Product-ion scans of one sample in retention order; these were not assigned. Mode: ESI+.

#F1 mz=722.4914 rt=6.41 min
ms2 = [(108.082, 0.04), (117.087, 0.10), (175.131, 0.07), (233.174, 0.07), (291.218, 0.03), (383.141, 0.04), (439.204, 0.10), (495.266, 0.15), (496.269, 0.04), (551.328, 0.28), (552.333, 0.09), (607.391, 0.40), (608.395, 0.15), (609.388, 0.04), (663.454, 1.00), (664.457, 0.51), (665.460, 0.13), (685.438, 0.05)]

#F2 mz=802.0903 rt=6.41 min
ms2 = [(117.088, 0.75), (157.101, 0.48), (175.132, 0.62), (186.122, 1.00), (215.143, 0.85), (244.167, 0.70), (273.187, 0.76), (302.208, 0.88), (331.228, 0.49), (389.251, 0.67), (447.293, 0.82), (505.333, 0.81), (563.374, 0.64), (621.417, 0.62), (679.461, 0.61), (737.504, 0.48), (795.540, 0.44), (800.535, 0.78)]

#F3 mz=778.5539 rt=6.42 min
ms2 = [(87.039, 0.53), (101.091, 0.10), (108.083, 0.11), (115.072, 0.10), (117.087, 0.41), (137.103, 0.26), (141.162, 0.21), (166.127, 0.11), (175.130, 0.55), (195.148, 0.11), (204.153, 0.20), (233.172, 0.21), (262.195, 0.11), (291.217, 0.14), (349.257, 0.11), (425.306, 0.13), (775.531, 1.00), (776.537, 0.50)]

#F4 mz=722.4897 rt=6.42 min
ms2 = [(117.087, 0.06), (166.126, 0.03), (175.132, 0.06), (233.174, 0.04), (327.077, 0.03), (383.142, 0.05), (439.204, 0.10), (495.267, 0.21), (496.267, 0.06), (551.330, 0.38), (552.332, 0.12), (607.391, 0.44), (608.395, 0.20), (609.400, 0.04), (663.454, 1.00), (664.456, 0.48), (665.458, 0.07), (685.439, 0.05)]

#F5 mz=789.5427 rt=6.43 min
ms2 = [(87.039, 0.23), (99.075, 0.19), (101.092, 0.19), (108.081, 0.50), (115.071, 0.25), (117.087, 0.67), (137.104, 0.34), (157.120, 0.24), (166.126, 0.39), (175.132, 1.00), (195.147, 0.22), (200.121, 0.15), (204.154, 0.38), (233.174, 0.96), (262.195, 0.37), (291.218, 0.37), (367.270, 0.17), (663.453, 0.14)]

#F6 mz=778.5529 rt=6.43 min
ms2 = [(85.096, 0.11), (87.040, 0.14), (101.091, 0.24), (115.073, 0.15), (117.088, 0.50), (157.125, 0.20), (166.126, 0.29), (175.132, 0.61), (204.151, 0.15), (218.155, 0.12), (231.155, 0.10), (233.174, 0.39), (291.215, 0.42), (460.281, 0.10), (607.397, 0.12), (664.454, 0.11), (775.531, 1.00), (776.536, 0.45)]

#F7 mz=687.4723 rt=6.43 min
ms2 = [(85.095, 0.05), (133.085, 0.06), (141.157, 0.07), (185.188, 0.07), (229.214, 0.06), (230.216, 0.04), (231.064, 0.05), (273.243, 0.12), (275.093, 0.04), (317.264, 0.04), (327.192, 0.04), (371.215, 0.06), (547.330, 0.11), (548.325, 0.06), (684.410, 0.05), (685.434, 0.87), (685.513, 0.10), (687.479, 1.00)]

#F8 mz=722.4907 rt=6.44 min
ms2 = [(108.083, 0.03), (117.087, 0.09), (137.104, 0.04), (175.129, 0.04), (233.173, 0.04), (383.143, 0.03), (439.203, 0.08), (495.267, 0.18), (496.268, 0.05), (551.331, 0.21), (552.336, 0.08), (607.393, 0.33), (608.396, 0.15), (609.399, 0.04), (663.454, 1.00), (664.458, 0.59), (665.461, 0.11), (685.439, 0.04)]

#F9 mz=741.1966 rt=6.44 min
ms2 = [(108.081, 0.24), (167.052, 0.26), (239.094, 0.56), (285.010, 0.18), (299.061, 1.00), (300.058, 0.26), (301.064, 0.25), (355.072, 0.34), (359.028, 0.71), (409.275, 0.23), (415.037, 0.23), (429.090, 0.33), (430.090, 0.31), (431.088, 0.19), (467.810, 0.18), (503.109, 0.64), (504.106, 0.34), (505.099, 0.24)]

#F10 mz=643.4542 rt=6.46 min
ms2 = [(85.097, 0.12), (133.082, 0.10), (141.161, 0.18), (175.130, 0.10), (187.038, 0.06), (229.214, 0.08), (231.062, 0.06), (273.245, 0.09), (363.138, 0.10), (371.225, 0.11), (415.244, 0.12), (503.299, 0.18), (640.443, 0.71), (640.944, 0.41), (641.453, 0.23), (641.497, 0.14), (641.947, 0.08), (643.456, 1.00)]

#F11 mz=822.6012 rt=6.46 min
ms2 = [(87.038, 0.18), (108.081, 0.32), (115.072, 0.39), (117.089, 0.83), (137.104, 0.22), (157.121, 0.37), (166.124, 0.35), (175.131, 1.00), (195.148, 0.17), (204.152, 0.29), (233.172, 0.60), (262.195, 0.30), (291.216, 0.46), (337.108, 0.16), (349.253, 0.26), (483.348, 0.15), (819.556, 0.73), (820.564, 0.54)]

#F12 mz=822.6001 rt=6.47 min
ms2 = [(87.040, 0.21), (99.076, 0.27), (101.093, 0.24), (108.081, 0.16), (115.071, 0.31), (117.087, 0.74), (137.102, 0.17), (157.119, 0.15), (166.125, 0.57), (175.132, 0.80), (204.152, 0.30), (233.175, 1.00), (262.197, 0.49), (291.214, 0.40), (291.720, 0.14), (367.266, 0.14), (819.560, 0.68), (820.563, 0.32)]

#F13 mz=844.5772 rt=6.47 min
ms2 = [(99.076, 0.06), (115.074, 0.05), (157.103, 0.07), (175.133, 0.04), (195.149, 0.05), (233.171, 0.04), (235.147, 0.03), (291.218, 0.07), (360.249, 0.03), (505.342, 0.04), (533.359, 0.04), (679.466, 0.03), (841.542, 1.00), (841.973, 0.03), (842.100, 0.05), (842.239, 0.03), (842.544, 0.64), (844.580, 0.89)]

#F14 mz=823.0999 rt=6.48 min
ms2 = [(99.077, 0.29), (101.091, 0.12), (108.082, 0.23), (115.071, 0.31), (117.087, 0.81), (137.104, 0.51), (157.121, 0.27), (166.125, 0.32), (175.131, 1.00), (195.147, 0.23), (204.153, 0.44), (233.174, 0.75), (262.197, 0.43), (291.219, 0.27), (320.238, 0.18), (599.433, 0.13), (819.555, 0.38), (820.566, 0.18)]

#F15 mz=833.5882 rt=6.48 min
ms2 = [(101.093, 0.42), (115.073, 0.61), (117.088, 0.81), (157.117, 0.41), (175.132, 0.89), (186.122, 0.43), (215.143, 1.00), (244.164, 0.71), (273.186, 0.87), (302.211, 0.51), (331.226, 0.51), (389.254, 0.44), (437.228, 0.46), (447.294, 0.64), (563.368, 0.58), (621.419, 0.43), (737.493, 0.42), (795.540, 0.46)]

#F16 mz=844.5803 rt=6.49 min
ms2 = [(99.076, 0.03), (108.083, 0.04), (117.089, 0.09), (186.124, 0.03), (244.160, 0.03), (317.895, 0.03), (437.227, 0.03), (445.314, 0.04), (489.337, 0.04), (656.430, 0.04), (680.463, 0.03), (737.494, 0.03), (795.535, 0.02), (840.586, 0.03), (841.541, 0.68), (842.101, 0.04), (842.544, 0.44), (844.580, 1.00)]

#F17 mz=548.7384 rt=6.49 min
ms2 = [(101.092, 0.12), (108.082, 0.55), (115.069, 0.08), (117.088, 1.00), (145.101, 0.07), (157.121, 0.11), (175.132, 0.50), (176.132, 0.08), (194.102, 0.08), (219.209, 0.09), (233.173, 0.10), (262.226, 0.11), (305.140, 0.11), (337.106, 0.14), (494.007, 0.09), (527.241, 0.08), (534.486, 0.09), (545.374, 0.11)]

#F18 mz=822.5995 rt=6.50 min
ms2 = [(99.076, 0.18), (108.082, 0.47), (115.071, 0.36), (117.088, 0.68), (137.104, 0.50), (157.120, 0.33), (166.126, 0.33), (175.133, 0.85), (195.148, 0.22), (204.153, 0.47), (224.169, 0.18), (233.174, 1.00), (262.197, 0.39), (291.215, 0.38), (349.260, 0.23), (407.298, 0.18), (819.561, 0.39), (820.564, 0.18)]

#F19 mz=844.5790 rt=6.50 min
ms2 = [(117.087, 0.03), (157.120, 0.02), (175.131, 0.04), (186.121, 0.03), (215.144, 0.03), (215.170, 0.02), (233.174, 0.03), (323.088, 0.02), (505.330, 0.02), (679.460, 0.02), (795.536, 0.02), (841.541, 0.46), (841.906, 0.03), (842.100, 0.05), (842.239, 0.03), (842.545, 0.18), (842.602, 0.11), (844.580, 1.00)]

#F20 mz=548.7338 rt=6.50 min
ms2 = [(87.038, 0.21), (99.079, 0.12), (108.082, 0.71), (115.071, 0.14), (117.086, 0.63), (137.102, 0.42), (157.100, 0.10), (166.129, 0.13), (175.130, 1.00), (195.134, 0.09), (204.153, 0.13), (233.173, 0.23), (262.198, 0.11), (309.225, 0.10), (367.264, 0.09), (478.484, 0.09), (483.347, 0.11), (545.494, 0.13)]

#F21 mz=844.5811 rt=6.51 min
ms2 = [(87.039, 0.01), (157.118, 0.01), (186.120, 0.02), (206.139, 0.01), (233.173, 0.02), (244.164, 0.01), (389.252, 0.01), (401.286, 0.01), (447.291, 0.02), (563.380, 0.02), (679.455, 0.02), (737.498, 0.01), (841.542, 0.28), (842.108, 0.07), (842.250, 0.01), (842.545, 0.12), (842.599, 0.07), (844.580, 1.00)]

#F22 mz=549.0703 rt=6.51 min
ms2 = [(87.037, 0.30), (88.043, 0.13), (99.076, 0.25), (100.079, 0.13), (108.082, 0.65), (115.075, 0.35), (117.087, 0.80), (137.105, 0.32), (157.120, 0.45), (166.124, 0.32), (175.132, 1.00), (176.135, 0.19), (233.173, 0.39), (262.196, 0.12), (291.218, 0.16), (309.215, 0.11), (337.100, 0.10), (425.318, 0.11)]

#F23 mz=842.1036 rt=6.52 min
ms2 = [(99.076, 0.34), (117.089, 0.37), (157.118, 0.51), (175.131, 0.73), (186.127, 0.53), (215.143, 0.40), (233.175, 0.40), (244.167, 0.24), (323.087, 0.38), (489.346, 0.35), (505.343, 0.36), (563.365, 0.27), (621.417, 0.48), (679.456, 0.36), (834.086, 0.37), (839.626, 0.28), (840.586, 0.32), (842.092, 1.00)]

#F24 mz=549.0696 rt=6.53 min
ms2 = [(79.062, 0.27), (87.039, 0.51), (88.045, 0.10), (99.077, 0.29), (108.082, 1.00), (115.071, 0.37), (117.087, 0.98), (118.091, 0.18), (137.106, 0.23), (157.122, 0.17), (166.125, 0.34), (175.132, 0.80), (176.136, 0.13), (195.148, 0.11), (215.158, 0.10), (233.178, 0.36), (291.209, 0.16), (449.193, 0.11)]

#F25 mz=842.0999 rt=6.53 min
ms2 = [(87.041, 0.13), (99.076, 0.25), (117.088, 0.48), (157.102, 0.17), (157.120, 0.23), (175.132, 0.22), (186.122, 0.36), (215.143, 0.17), (233.176, 0.20), (273.185, 0.19), (389.249, 0.20), (447.289, 0.18), (563.379, 0.24), (621.420, 0.23), (679.455, 0.21), (737.497, 0.18), (795.546, 0.19), (842.102, 1.00)]

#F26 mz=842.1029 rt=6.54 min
ms2 = [(99.077, 0.19), (117.088, 0.22), (157.120, 0.16), (175.130, 0.37), (186.120, 0.12), (215.142, 0.16), (233.175, 0.15), (244.165, 0.15), (273.188, 0.13), (447.293, 0.11), (505.333, 0.19), (563.377, 0.20), (621.422, 0.23), (679.456, 0.14), (737.498, 0.14), (795.542, 0.12), (833.603, 0.12), (842.105, 1.00)]

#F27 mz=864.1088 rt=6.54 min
ms2 = [(99.072, 0.29), (117.086, 0.44), (175.130, 0.72), (186.119, 0.44), (215.144, 0.79), (233.177, 0.51), (244.168, 0.93), (273.186, 1.00), (302.206, 0.37), (331.229, 0.70), (389.256, 0.47), (447.295, 0.69), (505.335, 0.44), (563.375, 0.33), (621.415, 0.52), (679.462, 0.52), (737.506, 0.40), (861.265, 0.36)]

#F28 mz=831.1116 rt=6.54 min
ms2 = [(117.088, 0.61), (157.119, 0.48), (175.131, 0.59), (186.123, 0.77), (215.144, 0.77), (233.177, 0.35), (244.165, 1.00), (273.187, 0.79), (302.207, 0.53), (331.228, 0.45), (389.256, 0.46), (447.294, 0.66), (505.336, 0.58), (563.375, 0.54), (621.419, 0.59), (679.460, 0.64), (795.545, 0.37), (829.559, 0.66)]

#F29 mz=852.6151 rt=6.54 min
ms2 = [(101.091, 0.26), (108.082, 0.28), (115.072, 0.31), (117.087, 0.88), (137.105, 0.33), (157.121, 0.33), (166.126, 0.34), (175.132, 0.91), (204.154, 0.50), (233.176, 1.00), (234.178, 0.27), (262.196, 0.69), (291.218, 0.34), (307.268, 0.24), (349.259, 0.22), (358.265, 0.25), (407.299, 0.27), (851.055, 0.23)]

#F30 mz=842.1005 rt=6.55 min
ms2 = [(117.087, 0.14), (157.117, 0.11), (175.132, 0.30), (186.124, 0.10), (233.171, 0.12), (244.166, 0.08), (273.189, 0.17), (302.205, 0.15), (360.248, 0.09), (447.294, 0.12), (505.333, 0.12), (563.375, 0.13), (621.419, 0.12), (680.456, 0.07), (737.504, 0.11), (795.551, 0.07), (834.084, 0.09), (842.100, 1.00)]

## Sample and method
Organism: Homo sapiens
Instrument: maXis
Sample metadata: material: skin; clinical group: healthy
Dataset: DrugMetabolism
